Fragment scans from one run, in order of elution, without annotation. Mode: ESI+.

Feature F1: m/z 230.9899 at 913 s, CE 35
110.9570:414
143.1219:670
158.9633:678
168.9920:395
171.0235:540
183.9079:546
184.9121:750
212.1023:399
213.0271:999
214.1365:654

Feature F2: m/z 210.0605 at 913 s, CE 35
174.9871:55
192.8501:999

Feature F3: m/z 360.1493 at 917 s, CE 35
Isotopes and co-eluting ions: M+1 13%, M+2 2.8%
180.1165:102
198.1439:78
276.8507:67
289.0732:115
306.1769:50
307.0051:100
323.6559:54
324.2598:209
324.9555:999
342.8192:854

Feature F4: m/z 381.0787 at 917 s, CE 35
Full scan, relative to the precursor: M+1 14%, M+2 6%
200.9744:631
219.0160:467
290.0189:47
291.0337:186
319.1031:363
344.9238:126
362.9016:999

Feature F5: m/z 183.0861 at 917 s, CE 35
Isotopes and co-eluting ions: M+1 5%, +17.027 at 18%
128.9924:118
141.9689:54
146.9897:626
164.9796:999

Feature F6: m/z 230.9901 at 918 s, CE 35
69.9934:290
143.0864:838
159.0011:837
171.0419:349
184.0664:675
184.9318:829
203.2046:350
211.9629:462
212.9597:999
214.0668:734

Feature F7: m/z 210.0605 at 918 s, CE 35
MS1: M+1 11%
174.9679:66
192.8438:999

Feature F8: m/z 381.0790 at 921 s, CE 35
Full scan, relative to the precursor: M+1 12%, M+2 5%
200.9769:558
219.0781:703
251.1183:59
275.0125:62
291.1291:110
305.1175:47
319.0793:255
344.9843:84
363.0243:999

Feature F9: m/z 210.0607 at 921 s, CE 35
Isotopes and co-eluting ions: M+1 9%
174.9000:57
192.8654:999

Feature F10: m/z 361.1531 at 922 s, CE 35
133.0362:96
245.1898:165
262.9597:61
270.8776:196
298.6788:92
317.2317:192
324.9867:86
341.3749:61
343.1823:999
344.0499:130

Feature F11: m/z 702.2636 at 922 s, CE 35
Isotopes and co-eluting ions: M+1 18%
344.2279:303
499.0858:297
510.2881:201
512.0002:184
528.1043:505
536.0988:999
595.3513:235
658.8047:319
683.4586:150
684.3914:410

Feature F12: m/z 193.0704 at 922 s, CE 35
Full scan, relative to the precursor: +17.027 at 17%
128.9370:97
146.8175:999
156.9281:440
163.0546:40
165.0112:77
174.8741:325

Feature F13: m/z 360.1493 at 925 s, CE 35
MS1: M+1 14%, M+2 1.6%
133.0137:92
241.2802:67
244.9315:64
255.0899:100
270.9068:368
274.8931:88
317.2509:217
325.7091:506
343.1143:999
343.8889:288

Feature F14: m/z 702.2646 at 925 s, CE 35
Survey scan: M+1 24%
433.1606:353
536.2575:891
552.3564:777
612.4440:458
658.3328:999

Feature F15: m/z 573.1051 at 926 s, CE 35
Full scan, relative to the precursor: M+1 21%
362.9649:117
381.0799:332
393.0107:101
397.1129:63
410.9769:193
439.0887:185
453.0367:55
537.1365:188
555.1102:999
557.0109:42

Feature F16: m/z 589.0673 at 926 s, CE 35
277.0696:131
306.8872:266
319.0710:43
336.9934:73
366.8729:221
391.0745:139
396.8981:254
409.0368:605
426.9869:999
571.0040:77

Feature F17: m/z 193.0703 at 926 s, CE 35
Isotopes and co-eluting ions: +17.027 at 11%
128.9539:99
146.8953:999
156.9257:390
162.9495:48
164.8218:99
174.9321:340

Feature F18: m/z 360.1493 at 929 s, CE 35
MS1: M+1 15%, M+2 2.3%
133.9842:174
178.9273:141
199.0748:210
202.9638:213
271.1934:313
277.6980:107
305.0204:107
317.0923:165
325.8021:999
342.7129:788

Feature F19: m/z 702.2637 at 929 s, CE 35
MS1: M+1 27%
499.4214:325
521.9907:701
536.0150:999
560.1097:243
580.2398:342
604.4964:148
610.5878:389
684.3337:158

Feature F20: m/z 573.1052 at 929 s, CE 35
381.0204:441
392.9356:74
397.2195:107
410.8765:91
422.7395:59
439.0870:135
537.0668:147
555.1270:999
557.1146:80

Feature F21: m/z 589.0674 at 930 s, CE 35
276.9835:143
306.9001:246
318.8933:47
336.8649:77
366.8560:227
391.1130:113
396.9888:268
409.0185:610
426.9374:999
570.9022:68

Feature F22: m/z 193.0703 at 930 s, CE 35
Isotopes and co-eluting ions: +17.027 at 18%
128.9860:84
146.8272:999
156.9021:403
174.9075:376

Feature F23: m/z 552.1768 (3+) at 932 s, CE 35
229.2175:415
253.1787:501
297.1226:605
360.1305:691
390.3568:563
408.0397:349
418.1082:546
454.1508:473
484.9428:999
533.4338:994

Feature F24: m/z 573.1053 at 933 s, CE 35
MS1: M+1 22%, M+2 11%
350.6819:73
380.9526:477
392.9527:93
397.2128:44
411.1176:224
422.9858:50
439.0423:362
468.9941:90
537.2186:130
555.0921:999

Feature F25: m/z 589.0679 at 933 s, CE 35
276.8989:123
307.0015:232
319.1168:44
336.9186:68
367.0211:244
390.9232:136
397.1370:254
409.1088:631
426.9756:999
570.9911:92

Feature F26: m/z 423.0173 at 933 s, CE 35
230.8941:60
316.9750:64
361.3003:66
362.9979:117
379.1646:180
387.1676:120
404.9958:999

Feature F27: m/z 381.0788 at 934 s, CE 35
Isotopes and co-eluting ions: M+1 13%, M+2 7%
164.1150:135
181.0551:136
201.0115:123
219.0846:104
235.1567:94
253.1421:558
307.2178:206
319.7790:198
346.0882:113
364.0053:999

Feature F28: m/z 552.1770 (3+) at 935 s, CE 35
206.1235:270
278.8517:266
295.5372:302
324.9078:230
348.1761:321
354.8550:214
370.6429:999
480.4006:216
533.2613:480
535.3738:256

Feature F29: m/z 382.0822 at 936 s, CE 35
181.0744:190
201.0151:163
202.0244:162
218.9101:172
220.0358:190
235.1575:119
253.0719:457
307.1481:146
320.0632:135
363.9680:999

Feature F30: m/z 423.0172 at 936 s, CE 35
215.0078:59
231.0014:54
261.0963:71
317.1592:120
361.0287:150
362.9350:158
377.2705:63
379.1257:210
387.0391:88
404.9871:999

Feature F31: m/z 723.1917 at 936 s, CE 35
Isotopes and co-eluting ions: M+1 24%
381.2905:323
441.1911:426
531.1035:999
624.5423:259
625.3436:379
705.2048:417

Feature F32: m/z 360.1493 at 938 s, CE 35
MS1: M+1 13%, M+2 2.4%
162.8513:54
179.9809:77
198.0550:58
258.7906:42
289.0101:136
306.7388:107
323.7554:78
324.7435:999
342.0362:189
342.9186:663

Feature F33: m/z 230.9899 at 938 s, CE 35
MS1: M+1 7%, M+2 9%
110.8885:401
113.9869:233
142.1413:360
143.0024:499
159.1084:465
171.0936:359
185.1433:264
212.0358:434
213.1849:999
214.1939:760

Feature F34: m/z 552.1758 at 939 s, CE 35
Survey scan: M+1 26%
284.0223:324
313.3047:350
371.2983:320
389.9556:527
418.1529:491
428.0214:441
436.2018:577
507.3631:511
533.8806:586
534.6008:999

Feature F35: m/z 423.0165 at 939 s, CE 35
230.9382:71
261.1370:45
307.1328:40
317.2286:90
343.0347:59
361.1296:54
379.0841:159
387.0368:98
391.1247:83
405.0245:999

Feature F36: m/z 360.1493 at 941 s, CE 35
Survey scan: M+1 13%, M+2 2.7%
126.9802:60
180.0740:67
197.9759:71
258.8979:69
288.9746:215
324.2776:311
324.9704:999
341.2040:60
342.2480:166
342.8641:888

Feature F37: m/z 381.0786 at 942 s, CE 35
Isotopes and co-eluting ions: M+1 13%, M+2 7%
200.8996:551
218.9536:567
251.2061:59
275.0829:104
313.0610:47
318.9884:250
337.1323:65
344.9485:110
363.0178:999

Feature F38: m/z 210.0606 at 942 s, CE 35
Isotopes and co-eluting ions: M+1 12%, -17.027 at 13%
174.9796:61
192.8235:999

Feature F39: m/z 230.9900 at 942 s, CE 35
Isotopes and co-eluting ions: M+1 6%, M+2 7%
110.8780:385
143.0744:297
158.9327:242
171.0097:289
183.9255:200
187.0573:207
203.1022:146
211.9697:319
213.0278:999
214.0827:451

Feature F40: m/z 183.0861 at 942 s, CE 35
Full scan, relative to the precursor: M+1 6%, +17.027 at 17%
128.9848:108
141.9776:54
146.9650:614
164.9551:999

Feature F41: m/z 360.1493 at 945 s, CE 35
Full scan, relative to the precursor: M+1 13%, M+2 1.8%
162.8744:63
179.9016:82
198.1016:51
276.8037:63
288.9165:136
306.8710:87
324.1412:203
324.8597:999
342.1264:80
342.8786:803

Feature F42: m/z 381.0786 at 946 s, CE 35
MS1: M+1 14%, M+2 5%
201.0039:735
219.0393:699
250.9526:116
275.0604:84
291.0695:49
319.0519:238
337.1149:62
345.0513:120
363.0133:999

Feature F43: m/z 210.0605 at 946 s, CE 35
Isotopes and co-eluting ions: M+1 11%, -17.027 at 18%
174.9383:56
192.8375:999

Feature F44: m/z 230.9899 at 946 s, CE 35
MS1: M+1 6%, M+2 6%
110.9828:623
141.9877:349
143.1477:384
158.9351:519
183.9882:691
185.0124:589
194.9939:312
212.0470:869
213.1058:999
214.0568:310

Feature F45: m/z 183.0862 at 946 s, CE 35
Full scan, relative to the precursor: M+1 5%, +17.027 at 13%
68.9498:45
129.0070:110
141.9954:49
147.0759:596
165.0229:999

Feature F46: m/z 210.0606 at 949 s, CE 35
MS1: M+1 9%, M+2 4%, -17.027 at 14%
175.0079:59
192.8758:999

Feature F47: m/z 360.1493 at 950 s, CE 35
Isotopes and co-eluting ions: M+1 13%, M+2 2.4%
198.9698:101
255.0262:138
261.9590:82
270.9695:64
294.0075:53
315.1729:106
319.1735:56
325.9030:999
342.9537:478
343.8770:530

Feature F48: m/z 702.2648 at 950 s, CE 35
489.9073:232
509.6160:540
512.0642:252
536.2563:999
666.4774:255
684.0257:739
685.0937:445

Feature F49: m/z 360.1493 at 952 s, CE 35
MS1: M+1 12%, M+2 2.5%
212.9824:89
271.1161:127
297.0407:83
307.2114:79
308.0579:135
317.1515:222
324.6787:220
325.7140:999
342.9739:708
343.9187:739

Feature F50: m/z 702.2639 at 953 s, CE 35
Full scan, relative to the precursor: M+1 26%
509.0063:531
522.2062:537
536.1021:404
683.0500:999

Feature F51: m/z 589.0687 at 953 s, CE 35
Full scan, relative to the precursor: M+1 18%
277.0022:118
306.9827:260
318.9666:43
337.0024:67
366.9553:245
391.1010:113
397.0182:283
409.0599:556
427.0844:999
570.9480:74

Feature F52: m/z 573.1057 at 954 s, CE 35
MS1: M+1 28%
261.3247:51
320.9360:67
380.9139:355
396.9202:69
411.0204:260
439.0832:300
492.9649:125
537.0661:154
554.1973:54
555.2232:999

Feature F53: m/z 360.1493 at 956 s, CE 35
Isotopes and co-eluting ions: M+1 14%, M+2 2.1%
198.8910:168
216.0165:206
299.1765:146
308.0246:125
317.0833:145
325.2783:323
326.0771:999
333.1349:107
343.0098:769
343.8945:931

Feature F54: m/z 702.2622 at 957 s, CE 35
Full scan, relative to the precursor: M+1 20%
266.9494:242
451.0532:287
462.9931:282
491.4239:182
512.1494:999
536.2562:145
567.8951:194
639.7805:190
658.1329:548
667.1346:423

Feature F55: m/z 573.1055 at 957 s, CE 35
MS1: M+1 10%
290.8554:97
381.1115:683
397.1520:59
410.0007:62
410.9813:238
439.1141:327
453.0851:65
510.9543:58
537.0530:189
555.0615:999

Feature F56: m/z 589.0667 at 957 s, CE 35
277.0115:106
306.9341:266
318.9318:51
336.9000:63
367.0031:213
391.0926:116
396.9609:238
408.9718:597
427.0168:999
571.0410:69

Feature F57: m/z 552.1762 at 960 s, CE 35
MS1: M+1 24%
314.3088:642
344.9444:569
348.9523:713
407.2355:666
417.8490:478
453.0472:723
453.9769:815
464.0789:505
507.5134:529
533.8495:999

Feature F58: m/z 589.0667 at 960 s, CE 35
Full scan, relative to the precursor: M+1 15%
277.0768:151
307.0363:231
318.9865:55
336.8618:67
367.0119:271
391.0590:142
396.9008:307
408.9827:749
427.0161:999
570.9396:82

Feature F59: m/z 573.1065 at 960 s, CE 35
320.7228:62
360.1589:62
381.0222:337
411.1085:130
422.8521:58
439.0507:239
453.1530:65
469.2079:58
537.0132:200
555.1594:999

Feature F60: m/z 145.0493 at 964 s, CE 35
98.9742:242
126.9561:999

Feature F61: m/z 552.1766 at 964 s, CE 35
331.0209:619
355.1177:670
370.4193:871
371.2816:876
400.2843:747
416.7697:613
423.2529:570
436.2080:747
505.4655:999
535.5021:695

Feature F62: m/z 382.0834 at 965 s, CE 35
181.0133:160
219.9047:154
235.0406:197
253.0031:709
307.0294:196
320.0096:270
335.9153:171
337.6972:157
346.1282:152
364.0314:999

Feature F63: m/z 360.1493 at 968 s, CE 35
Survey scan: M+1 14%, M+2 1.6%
179.8988:77
198.0698:62
258.7298:62
288.8472:188
306.8103:99
324.3364:410
325.0724:795
341.3824:111
342.0919:80
342.8450:999

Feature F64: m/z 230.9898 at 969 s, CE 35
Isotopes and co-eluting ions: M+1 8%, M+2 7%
110.9309:212
143.1047:340
158.8850:284
171.0247:305
183.9344:416
185.0448:390
203.2575:138
212.2478:474
213.0945:999
214.1870:430

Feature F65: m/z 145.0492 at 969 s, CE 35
98.9108:236
126.8799:999

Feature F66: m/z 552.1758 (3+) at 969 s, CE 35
269.0824:539
357.7550:642
369.9936:544
388.7418:703
439.2265:445
455.2845:999
484.9501:717
487.6902:539
532.1059:838
533.7758:871

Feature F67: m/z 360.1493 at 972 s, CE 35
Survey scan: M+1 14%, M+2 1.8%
127.0090:72
163.0219:67
180.0302:92
198.0792:81
288.8684:195
307.0916:78
324.1578:195
324.9390:999
341.4232:106
342.6699:945

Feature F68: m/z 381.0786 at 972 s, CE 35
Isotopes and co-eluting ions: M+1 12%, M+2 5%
201.0261:661
219.0138:542
251.1378:41
274.9608:47
290.9794:176
319.0267:278
321.0571:56
345.0235:100
362.9708:999

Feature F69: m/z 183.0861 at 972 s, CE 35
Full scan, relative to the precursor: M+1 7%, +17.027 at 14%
128.9476:110
141.9265:62
147.0625:653
164.9221:999

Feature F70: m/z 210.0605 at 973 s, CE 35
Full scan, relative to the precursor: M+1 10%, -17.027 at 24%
174.9467:65
192.8402:999

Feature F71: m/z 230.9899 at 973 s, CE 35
110.9452:510
142.0197:276
143.0582:393
158.9147:226
168.8928:273
183.8873:851
184.9985:466
212.0034:772
213.0237:999
214.1095:413

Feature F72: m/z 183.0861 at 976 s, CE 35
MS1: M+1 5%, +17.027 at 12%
129.0343:116
141.8841:72
147.0134:657
164.9618:999

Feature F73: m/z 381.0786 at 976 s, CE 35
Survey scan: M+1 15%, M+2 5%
200.9507:819
219.0096:957
251.1096:128
252.1018:47
275.1470:104
290.2801:52
291.0598:117
319.0203:463
345.0200:274
362.9308:999

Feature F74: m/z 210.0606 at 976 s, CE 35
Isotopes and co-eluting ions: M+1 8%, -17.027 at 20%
174.9638:50
192.8668:999

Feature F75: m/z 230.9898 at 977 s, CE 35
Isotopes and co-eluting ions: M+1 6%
110.9528:213
142.9613:198
158.9190:216
167.9864:291
171.0287:255
184.0497:548
185.0679:279
212.2242:452
213.1623:999
214.1671:246

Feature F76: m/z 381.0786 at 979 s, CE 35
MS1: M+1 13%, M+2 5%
200.9082:617
219.0234:701
251.1478:54
274.8629:93
291.0215:209
319.1223:401
336.3017:48
337.1489:159
344.9417:213
363.0048:999

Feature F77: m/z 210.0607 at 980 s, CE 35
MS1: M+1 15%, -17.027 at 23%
174.8898:57
192.8249:999

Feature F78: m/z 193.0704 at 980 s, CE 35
128.9267:73
146.8351:999
156.8990:425
164.8447:99
174.9388:348

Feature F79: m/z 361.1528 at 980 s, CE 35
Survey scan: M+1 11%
179.9009:90
270.8175:165
289.7286:194
298.9689:74
307.8286:161
316.9499:222
325.2267:475
326.0488:999
343.2421:567
343.9029:896

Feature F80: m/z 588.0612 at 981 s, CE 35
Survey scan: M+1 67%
372.1347:47
382.2126:163
395.8715:126
407.0915:68
408.2351:270
425.1801:81
425.9850:257
426.9821:45
544.1014:999

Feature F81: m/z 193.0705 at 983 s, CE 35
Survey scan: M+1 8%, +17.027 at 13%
129.0275:72
146.9174:999
156.9411:467
164.8327:101
175.0467:322

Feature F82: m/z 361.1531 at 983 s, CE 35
199.1356:167
271.1516:101
290.0828:112
307.8023:124
315.0182:87
317.0558:170
325.0899:505
325.9434:999
343.3654:703
344.0557:669

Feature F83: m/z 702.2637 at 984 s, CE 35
465.8997:410
510.4668:999
512.2658:861
528.4759:712
536.3843:936
656.0775:489
669.2831:265
684.3378:631

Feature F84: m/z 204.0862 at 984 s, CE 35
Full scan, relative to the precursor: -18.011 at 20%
59.9714:619
95.9774:243
113.9498:759
125.9523:497
137.9345:333
143.9750:271
145.0355:539
158.0336:272
168.0233:999
185.9959:918

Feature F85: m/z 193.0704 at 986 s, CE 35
128.9590:86
146.8444:999
156.9413:418
164.9593:82
174.9533:343

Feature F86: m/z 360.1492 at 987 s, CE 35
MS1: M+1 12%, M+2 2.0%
254.9678:88
259.7260:121
271.0234:288
289.8918:229
308.1724:118
316.9734:138
325.2629:358
325.9023:999
343.1760:960
344.0670:616

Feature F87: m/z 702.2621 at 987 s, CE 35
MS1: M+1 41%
341.1527:623
464.7990:913
499.0540:427
536.5034:999

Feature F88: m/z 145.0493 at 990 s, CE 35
98.9374:258
126.9097:999

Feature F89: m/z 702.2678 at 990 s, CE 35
446.8120:867
526.8639:999
536.9216:471
684.3110:327
685.1061:435

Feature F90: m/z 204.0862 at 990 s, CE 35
59.9178:637
113.9984:810
125.8895:630
137.9440:271
144.1321:225
145.0671:567
158.0063:303
167.9854:931
185.9492:999
186.9267:282

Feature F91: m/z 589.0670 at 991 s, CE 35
277.0669:134
307.0060:229
318.9261:56
336.7886:86
366.9662:235
391.0928:117
396.9644:179
409.0886:500
427.0345:999
571.0426:50

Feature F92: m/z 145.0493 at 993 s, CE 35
98.9593:242
126.9403:999

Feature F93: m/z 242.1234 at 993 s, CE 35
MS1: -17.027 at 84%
83.9926:200
128.1025:195
144.1152:156
177.1046:130
183.1041:163
188.8231:168
196.0505:833
197.1222:290
224.0046:999
224.9421:689

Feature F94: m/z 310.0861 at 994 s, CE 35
163.9376:242
180.9660:999
235.1211:163
292.1202:87

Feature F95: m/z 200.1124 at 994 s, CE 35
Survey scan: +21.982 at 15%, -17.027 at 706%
98.0514:56
126.1115:100
140.0684:83
152.0499:246
154.1164:180
163.9424:166
171.8740:77
181.9522:999
182.9577:453
190.9494:69

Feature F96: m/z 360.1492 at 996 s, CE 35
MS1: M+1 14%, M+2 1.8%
126.9596:65
179.9392:63
197.9195:65
276.3199:49
288.9060:190
324.3067:299
324.9770:834
342.7540:999

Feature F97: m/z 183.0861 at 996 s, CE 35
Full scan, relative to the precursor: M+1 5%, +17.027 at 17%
68.9766:49
128.9817:127
141.8968:65
147.0154:623
164.9651:999

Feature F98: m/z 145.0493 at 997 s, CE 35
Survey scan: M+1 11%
98.8819:251
126.9147:999

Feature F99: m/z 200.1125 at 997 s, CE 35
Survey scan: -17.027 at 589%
88.0097:49
98.0730:64
112.1065:53
121.9654:95
140.1425:96
151.9738:78
154.0682:136
171.9130:84
182.0423:999
183.1762:423

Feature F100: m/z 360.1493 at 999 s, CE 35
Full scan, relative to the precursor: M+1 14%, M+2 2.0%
180.0116:60
198.0312:67
258.9555:60
276.7958:55
289.0895:61
306.8620:168
323.8522:87
324.8990:999
341.9576:201
342.7544:708

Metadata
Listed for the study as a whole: Petroselinum crispum, blank sample
Acquired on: LTQ-FT (Thermo Fisher Scientific)
Run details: organism: Petroselinum crispum; treatment: greenhouse grown, 34S labeled; cultivar: Paramount; tissue: shoot
Dataset: LC-MS analysis of parsley
Accession: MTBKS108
